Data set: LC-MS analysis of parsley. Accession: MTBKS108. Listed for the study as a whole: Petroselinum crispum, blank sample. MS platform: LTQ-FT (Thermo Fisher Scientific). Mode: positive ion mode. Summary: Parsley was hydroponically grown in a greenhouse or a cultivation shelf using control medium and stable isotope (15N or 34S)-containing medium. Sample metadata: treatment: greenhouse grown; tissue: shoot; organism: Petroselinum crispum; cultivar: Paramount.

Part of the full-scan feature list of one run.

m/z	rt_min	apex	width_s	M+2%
496.2396	37.35	2.5e4	42	-
462.2311	37.35	2.4e4	19	-
364.1973	37.35	2.2e4	30	-
406.1641	37.41	8.9e4	53	-
501.1606	37.41	4.8e4	51	-
422.2000	37.41	2.0e4	22	-
271.0605	37.41	1.6e4	53	-
452.2135	37.47	9.8e4	22	-
621.3316	37.47	9.4e4	15	-
465.2331	37.47	5.6e4	19	-
377.1434	37.47	5.0e4	19	-
396.1866	37.47	3.6e4	25	-
550.2127	37.54	1.8e5	22	-
533.1865	37.54	1.4e5	25	-
274.1285	37.54	4.2e4	19	-
247.0987	37.54	3.7e4	19	-
355.1021	37.60	1.4e5	27	-
757.1982	37.60	1.0e5	15	-
478.2301	37.60	7.0e4	27	-
415.1597	37.60	4.8e4	22	-
307.1755	37.60	3.2e4	26	-
622.2329	37.60	2.8e4	15	-
471.1260	37.60	2.3e4	23	-
537.2021	37.60	1.9e4	26	-
697.1610	37.66	1.8e5	19	-
444.1865	37.66	1.0e5	19	-
283.1539	37.66	8.5e4	53	-
368.1550	37.66	7.3e4	27	-
912.4057	37.66	6.0e4	19	-
566.2067	37.66	3.3e4	27	-
484.2405	37.66	2.6e4	15	-
372.1295	37.66	2.3e4	27	-
391.1378	37.66	2.1e4	15	-
503.2278	37.71	4.0e4	15	-
351.1298	37.71	3.5e4	19	-
347.1697	37.71	2.4e4	48	-
531.1709	37.71	2.4e4	23	-
370.2068	37.78	1.4e5	19	-
327.2013	37.78	1.3e5	19	-
525.2530	37.78	1.0e5	16	-
